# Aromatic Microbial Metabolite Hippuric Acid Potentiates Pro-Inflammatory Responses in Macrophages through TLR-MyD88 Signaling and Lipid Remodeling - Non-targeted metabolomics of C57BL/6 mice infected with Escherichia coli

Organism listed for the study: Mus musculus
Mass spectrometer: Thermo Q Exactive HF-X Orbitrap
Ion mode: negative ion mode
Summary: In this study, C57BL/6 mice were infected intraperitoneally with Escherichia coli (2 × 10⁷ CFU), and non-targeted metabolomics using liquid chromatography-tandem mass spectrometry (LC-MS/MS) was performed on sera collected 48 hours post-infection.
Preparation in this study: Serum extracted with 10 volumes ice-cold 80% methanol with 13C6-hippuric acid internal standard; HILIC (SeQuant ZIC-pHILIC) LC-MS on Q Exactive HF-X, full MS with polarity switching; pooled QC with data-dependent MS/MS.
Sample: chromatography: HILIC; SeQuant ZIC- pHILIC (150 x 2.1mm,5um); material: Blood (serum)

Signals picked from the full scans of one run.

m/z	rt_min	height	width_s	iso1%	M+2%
151.040	20.45	5.3e5	284	-	-
129.092	20.47	3.4e6	18	-	-
73.029	20.47	3.2e6	15	-	-
255.233	20.47	2.8e6	65	-	-
171.139	20.47	2.6e6	14	-	-
194.906	20.47	1.7e6	10	-	-
115.040	20.47	1.0e6	48	-	-
158.127	20.47	6.5e5	57	-	-
84.009	20.49	1.5e6	7	-	-
199.170	20.49	1.1e6	14	-	-
93.001	20.51	1.2e6	56	-	-
100.986	20.53	5.1e5	54	-	-
73.029	20.55	3.3e6	11	-	-
112.986	20.55	2.2e6	23	-	-
87.045	20.59	4.8e6	10	-	-
76.970	20.62	4.3e5	10	-	-
166.994	20.64	1.0e6	26	-	-
112.986	20.70	2.4e6	8	-	-
84.009	20.70	1.6e6	14	-	-
73.029	20.72	3.3e6	8	-	-
255.233	20.72	3.0e6	10	-	-
237.125	20.72	2.3e6	51	-	-
199.170	20.72	1.2e6	37	-	-
74.991	20.72	3.5e5	96	-	-
171.139	20.74	2.7e6	14	-	-
85.029	20.78	6.4e5	26	-	-
116.928	20.80	2.1e6	23	-	-
89.024	20.80	1.5e6	31	-	-
68.996	20.80	1.6e5	75	-	-
112.986	20.81	2.7e6	9	-	-
171.139	20.81	2.6e6	9	-	-
121.030	20.83	5.4e6	7	-	-
165.041	20.83	4.7e5	494	-	-
129.092	20.85	3.5e6	13	-	-
172.958	20.87	9.7e5	17	-	-
166.994	20.87	9.4e5	11	4	-
76.970	20.89	4.5e5	30	-	-
121.029	20.91	5.7e6	10	-	-
129.092	20.91	3.5e6	5	-	-
73.029	20.93	3.4e6	13	-	-
227.202	20.93	1.5e6	95	-	-
194.906	20.93	1.3e6	79	-	-
115.040	20.93	1.0e6	10	-	-
163.113	20.93	8.7e5	5	-	-
71.014	20.93	1.7e5	397	-	-
75.009	20.99	1.7e6	8	-	-
166.994	21.00	9.8e5	10	-	-
164.984	21.00	1.0e5	65	-	-
73.029	21.02	3.2e6	3	-	-
85.030	21.04	7.2e5	19	-	-
73.030	21.08	3.2e6	6	-	-
87.045	21.14	4.9e6	7	-	-
75.009	21.19	1.6e6	15	-	-
166.994	21.21	9.7e5	16	-	-
85.029	21.21	7.2e5	5	-	-
93.001	21.23	1.1e6	62	-	-
163.113	21.23	9.8e5	18	-	-
121.029	21.31	5.7e6	9	-	-
171.139	21.31	2.8e6	23	-	-
76.970	21.31	5.0e5	10	-	-
95.980	21.31	4.6e5	154	-	-
280.903	21.31	1.1e5	138	-	-
73.029	21.33	3.5e6	22	-	-
85.029	21.35	7.5e5	8	-	-
121.029	21.37	5.7e6	19	-	-
87.045	21.37	5.1e6	18	-	-
129.092	21.39	3.5e6	17	-	-
152.035	21.42	8.0e5	216	-	-
76.970	21.42	4.5e5	7	-	-
84.009	21.44	1.7e6	31	-	-
89.024	21.44	1.5e6	17	-	-
166.994	21.44	8.8e5	5	-	-
96.970	21.44	6.0e5	128	-	-
199.170	21.46	1.1e6	11	-	-
248.582	21.46	9.6e4	57	-	-
129.092	21.48	3.5e6	7	-	-
166.994	21.50	8.6e5	8	-	-
121.031	21.52	9.6e4	5	-	-
87.045	21.54	5.3e6	10	-	-
112.986	21.54	3.0e6	19	-	-
237.125	21.56	3.0e6	34	-	-
227.202	21.56	1.6e6	24	-	-
85.029	21.56	8.7e5	17	-	-
75.009	21.61	1.9e6	25	-	-
255.233	21.63	3.4e6	56	-	-
73.029	21.63	3.4e6	11	-	-
87.045	21.69	5.0e6	3	-	-
87.045	21.75	5.1e6	6	-	-
75.009	21.75	1.9e6	9	-	-
73.029	21.78	3.4e6	9	-	-
255.233	21.78	3.2e6	7	-	-
171.139	21.78	2.7e6	14	-	-
116.928	21.78	1.4e6	13	-	-
84.009	21.80	1.5e6	10	-	-
121.029	21.82	5.5e6	6	-	-
91.022	21.82	1.4e5	7	-	-
166.994	21.84	9.2e5	15	-	-
85.029	21.86	8.5e5	11	-	-
87.045	21.88	5.5e6	16	-	-
73.029	21.88	3.3e6	18	-	-
171.139	21.88	2.7e6	8	-	-
84.009	21.88	1.6e6	24	-	-
85.029	21.92	8.1e5	3	-	-
115.040	21.94	1.1e6	47	-	-
121.029	21.97	5.7e6	9	-	-
129.092	21.97	3.6e6	11	-	-
171.139	21.97	2.7e6	19	-	-
172.958	21.99	1.0e6	46	-	-
112.986	22.01	3.0e6	8	-	-
255.233	22.03	3.3e6	32	-	-
227.202	22.03	1.6e6	15	-	-
166.994	22.03	8.7e5	7	-	-
85.029	22.03	8.6e5	17	-	-
107.934	22.03	9.0e4	71	-	-
87.045	22.05	5.2e6	8	-	-
237.124	22.05	3.1e6	39	-	-
75.009	22.05	2.0e6	26	-	-
199.170	22.05	1.2e6	15	-	-
73.030	22.07	3.3e6	8	-	-
115.040	22.07	1.0e6	9	-	-
76.970	22.11	4.5e5	9	-	-
89.024	22.22	1.6e6	48	-	-
129.092	22.30	3.5e6	8	-	-
87.045	22.32	5.2e6	9	-	-
76.970	22.34	4.4e5	9	-	-
84.009	22.35	1.7e6	15	-	-
166.994	22.35	9.7e5	15	-	-
87.045	22.37	5.2e6	11	-	-
171.139	22.37	2.7e6	13	-	-
116.928	22.37	1.1e6	84	-	-
93.001	22.37	1.0e6	68	-	-
85.029	22.37	9.2e5	11	-	-
73.029	22.39	3.5e6	18	-	-
199.170	22.45	1.1e6	17	-	-
85.029	22.45	8.4e5	15	-	-
163.062	22.45	1.1e5	231	-	-
129.092	22.53	3.5e6	13	-	-
171.139	22.53	2.6e6	13	-	-
121.029	22.55	5.7e6	39	-	-
255.233	22.55	3.4e6	23	-	-
227.202	22.55	1.6e6	40	-	-
199.170	22.55	1.1e6	9	-	-
166.994	22.55	9.8e5	18	-	-
169.098	22.55	7.5e5	91	-	-
151.040	22.55	5.2e5	156	-	-
112.986	22.56	3.0e6	13	-	-
121.029	22.64	5.3e6	6	-	-
129.092	22.64	3.4e6	7	-	-
84.009	22.70	1.6e6	16	-	-
76.970	22.70	4.1e5	17	-	-
87.045	22.72	5.3e6	14	-	-
85.029	22.72	8.4e5	18	-	-
73.029	22.75	3.4e6	7	-	-
112.986	22.75	3.1e6	10	-	-
89.024	22.75	1.5e6	30	-	-
171.139	22.77	2.6e6	13	-	-
87.045	22.79	4.9e6	7	-	-
129.092	22.81	3.4e6	13	-	-
84.009	22.85	1.6e6	13	-	-
115.040	22.87	1.1e6	55	-	-
76.970	22.87	4.2e5	10	-	-
171.139	22.94	2.5e6	5	-	-
166.994	22.94	9.6e5	3	-	-
85.029	22.98	8.6e5	13	-	-
73.029	23.00	3.2e6	5	-	-
166.994	23.00	9.9e5	6	-	-
112.986	23.02	3.0e6	8	-	-
87.045	23.04	5.5e6	8	-	-
129.092	23.04	3.5e6	18	-	-
73.029	23.04	3.5e6	5	-	-
171.139	23.04	2.7e6	8	-	-
84.009	23.04	1.5e6	9	-	-
199.170	23.06	1.1e6	13	-	-
85.029	23.12	8.3e5	3	-	-
171.139	23.17	2.5e6	8	-	-
89.024	23.17	1.6e6	23	-	-
85.029	23.19	9.0e5	16	-	-
166.054	23.21	5.0e6	127	-	-
129.092	23.21	3.2e6	5	-	-
74.991	23.21	3.2e5	23	-	-
87.045	23.29	5.1e6	29	-	-
129.092	23.29	3.4e6	16	-	-
75.009	23.29	1.9e6	70	-	-
76.970	23.29	4.9e5	26	-	-
112.986	23.31	3.1e6	18	-	-
199.170	23.34	1.0e6	6	-	-
166.994	23.34	9.5e5	19	-	-
171.139	23.36	2.7e6	13	-	-
84.009	23.36	1.6e6	10	-	-
169.098	23.40	8.4e5	48	-	-
166.054	23.48	5.0e6	11	-	-
171.139	23.48	2.6e6	9	-	-
166.994	23.50	8.9e5	5	-	-
87.045	23.51	4.7e6	7	-	-
115.040	23.51	1.0e6	84	-	-
84.009	23.55	1.6e6	7	-	-
169.098	23.59	8.6e5	5	-	-
76.970	23.59	4.8e5	5	-	-
73.029	23.63	3.4e6	16	-	-
129.092	23.63	3.3e6	11	-	-
89.024	23.63	1.5e6	6	-	-
85.029	23.63	9.0e5	7	-	-
170.997	23.63	6.2e5	66	-	-
237.124	23.65	3.1e6	121	-	-
171.139	23.65	2.6e6	8	-	-
199.170	23.65	1.1e6	19	-	-
169.098	23.65	9.9e5	6	-	-
76.970	23.65	4.7e5	9	-	-
255.233	23.72	3.6e6	72	-	-
75.009	23.72	1.8e6	9	-	-
84.009	23.72	1.6e6	13	-	-
89.024	23.72	1.5e6	8	-	-
166.994	23.72	8.9e5	11	-	-
85.029	23.76	8.3e5	5	-	-
87.045	23.78	5.0e6	13	-	-
85.029	23.84	8.9e5	14	-	-
112.986	23.86	3.1e6	24	-	-
75.009	23.86	1.8e6	10	-	-
87.045	23.88	5.0e6	8	-	-
171.139	23.88	2.7e6	11	-	-
169.098	23.88	1.0e6	32	-	-
116.928	23.88	8.4e5	42	-	-
166.994	23.90	9.9e5	7	-	-
121.029	23.95	5.4e6	6	-	-
199.170	23.95	1.1e6	13	-	-
87.045	23.97	5.1e6	8	-	-
166.994	23.99	8.1e5	9	-	-
73.029	24.01	3.4e6	31	-	-
85.029	24.05	8.5e5	5	-	-
74.991	24.07	3.1e5	55	-	-
87.045	24.09	5.2e6	6	-	-
171.139	24.09	2.7e6	6	-	-
255.233	24.10	3.6e6	18	-	-
163.113	24.10	9.7e5	104	-	-
112.986	24.12	3.2e6	15	-	-
76.970	24.12	5.1e5	29	-	-
170.997	24.14	6.7e5	29	-	-
112.986	24.18	3.2e6	9	-	-
87.045	24.20	4.9e6	5	-	-
84.009	24.22	1.5e6	27	-	-
171.139	24.24	2.6e6	7	-	-
129.092	24.26	3.4e6	13	-	-
166.994	24.26	9.4e5	18	-	-
87.045	24.33	5.1e6	6	-	-
129.092	24.33	3.3e6	8	-	-
73.029	24.33	3.2e6	8	-	-
171.139	24.33	2.7e6	6	-	-
89.024	24.33	1.6e6	21	-	-
199.170	24.33	1.1e6	17	-	-
85.029	24.35	8.8e5	22	-	-
76.970	24.41	5.0e5	11	-	-
255.233	24.47	3.7e6	9	-	-
112.985	24.47	3.1e6	7	-	-
166.994	24.47	8.6e5	8	-	-
152.035	24.47	7.8e5	6	-	-
170.997	24.47	7.6e5	21	-	-
171.139	24.48	2.7e6	9	-	-
151.040	24.48	5.2e5	73	-	-
138.018	24.48	1.2e5	9	-	-
76.970	24.52	5.0e5	7	-	-
129.092	24.54	3.4e6	8	-	-
73.029	24.54	3.4e6	6	-	-
84.009	24.54	1.5e6	10	-	-
87.045	24.56	5.1e6	11	-	-
171.139	24.56	2.7e6	5	-	-
227.202	24.56	1.8e6	121	-	-
199.170	24.56	1.1e6	18	-	-
85.029	24.56	9.2e5	8	-	-
166.994	24.62	8.2e5	13	3	-
129.092	24.67	3.7e6	6	-	-
112.986	24.67	3.4e6	25	-	-
93.001	24.69	1.0e6	32	-	-
76.970	24.69	4.9e5	8	-	-
87.045	24.71	4.8e6	9	-	-
157.121	24.73	9.8e4	9	-	-
87.045	24.79	5.5e6	10	-	-
255.233	24.79	3.7e6	38	-	-
73.029	24.79	3.5e6	18	-	-
89.024	24.79	1.7e6	9	-	-
129.092	24.81	3.6e6	8	-	-
237.125	24.81	3.1e6	23	-	-
171.139	24.81	2.9e6	10	-	-
227.202	24.81	1.7e6	9	-	-
199.170	24.81	1.1e6	17	-	-
76.970	24.81	4.9e5	5	-	-
84.009	24.84	1.5e6	17	-	-
129.092	24.90	3.6e6	18	-	-
85.029	24.90	9.4e5	14	-	-
87.046	24.90	1.3e5	11	-	-
84.009	24.92	1.4e6	7	-	-
170.997	24.92	8.0e5	15	-	-
76.970	24.92	5.0e5	10	-	-
75.009	24.94	1.9e6	7	-	-
138.020	25.02	5.8e6	9	-	-
87.045	25.02	4.9e6	11	-	-
115.075	25.02	1.3e5	9	-	-
73.029	25.03	3.4e6	18	-	-
93.001	25.03	9.7e5	14	-	-
87.045	25.05	5.1e6	7	-	-
84.009	25.05	1.5e6	7	-	-
166.994	25.05	8.9e5	10	-	-
171.139	25.07	2.8e6	6	-	-
89.024	25.09	1.5e6	6	-	-
75.009	25.11	1.9e6	13	-	-
169.098	25.11	1.1e6	18	-	-
199.170	25.17	1.2e6	11	-	-
87.045	25.19	5.5e6	11	-	-
129.092	25.19	3.8e6	13	-	-
255.233	25.19	3.6e6	6	-	-
84.009	25.19	1.6e6	6	-	-
166.994	25.19	9.8e5	8	-	-
85.029	25.19	9.4e5	9	-	-
73.029	25.21	3.6e6	6	-	-
89.024	25.21	1.5e6	6	-	-
84.009	25.26	1.6e6	5	-	-
95.980	25.26	5.4e5	139	-	-
93.001	25.28	1.1e6	19	-	-
144.111	25.28	6.4e5	97	-	-
75.009	25.30	2.0e6	7	-	-
74.991	25.30	3.1e5	62	-	-
87.045	25.32	5.1e6	5	-	-
96.970	25.32	6.4e5	149	-	-
129.092	25.34	3.7e6	20	-	-
84.009	25.34	1.4e6	7	-	-
163.113	25.34	9.1e5	41	-	-
170.997	25.34	7.9e5	6	-	-
76.970	25.36	6.0e5	16	-	-
169.098	25.38	1.0e6	16	-	-
171.139	25.41	3.0e6	16	-	-
89.024	25.41	1.7e6	23	-	-
87.045	25.43	5.3e6	9	-	-
73.029	25.43	3.5e6	18	-	-
112.986	25.43	3.5e6	16	-	-
237.124	25.43	3.1e6	30	-	-
85.029	25.43	9.5e5	15	-	-
158.127	25.45	7.2e5	28	-	-
166.994	25.47	9.6e5	8	-	-
87.046	25.51	9.2e4	5	-	-
279.233	25.53	4.2e5	5	-	-
84.009	25.55	1.5e6	15	-	-
85.029	25.58	9.4e5	11	-	-
112.986	25.64	3.4e6	8	-	-
171.139	25.64	3.0e6	8	-	-
237.125	25.64	3.0e6	7	-	-
199.170	25.64	1.2e6	18	-	-
73.029	25.68	3.4e6	6	-	-
166.994	25.68	1.0e6	15	4	-
129.092	25.70	3.8e6	7	-	-
170.997	25.70	8.5e5	5	-	-
169.098	25.72	1.1e6	31	-	-
166.051	25.72	1.9e5	8	-	-
75.009	25.74	1.8e6	8	-	-
112.986	25.76	3.1e6	6	-	-
73.029	25.77	3.4e6	7	-	-
166.994	25.79	9.0e5	14	-	-
91.023	25.83	9.8e4	8	-	-
129.092	25.85	3.6e6	14	-	-
112.986	25.85	3.4e6	9	-	-
